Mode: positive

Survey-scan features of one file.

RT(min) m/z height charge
6.10 139.992 1.2e1 -
6.13 158.010 9.1e0 -
6.14 671.206 2.4e1 -
6.14 690.209 2.3e1 -
6.14 113.019 7.1e0 -
6.16 331.085 1.1e1 -
6.17 182.981 2.9e1 -
6.17 143.961 1.0e1 -
6.18 110.021 2.5e1 -
6.18 241.887 1.1e1 -
6.18 719.235 1.0e1 -
6.21 111.517 8.1e0 -
6.22 258.882 7.1e0 -
6.22 155.004 4.4e1 -
6.23 114.973 9.1e0 -
6.24 169.979 1.6e1 -
6.25 115.970 1.8e1 -
6.25 153.002 5.9e0 -
6.26 159.966 1.0e1 -
6.28 185.987 1.9e1 -
6.28 149.967 1.2e1 -
6.29 201.014 3.1e1 -
6.29 115.964 1.8e1 -
6.30 102.093 2.9e1 -
6.30 302.259 1.6e1 -
6.30 644.357 1.0e1 -
6.30 177.057 5.4e0 -
6.31 142.964 1.1e1 -
6.31 303.886 9.1e0 -
6.32 201.009 3.3e1 -
6.32 153.011 8.1e0 -
6.32 117.963 6.1e0 -
6.33 158.009 1.1e1 -
6.33 111.520 7.8e0 -
6.33 113.015 7.1e0 -
6.34 185.992 1.6e1 -
6.34 112.963 1.1e1 -
6.35 155.003 4.3e1 -
6.35 142.971 2.0e1 -
6.35 129.959 6.1e0 -
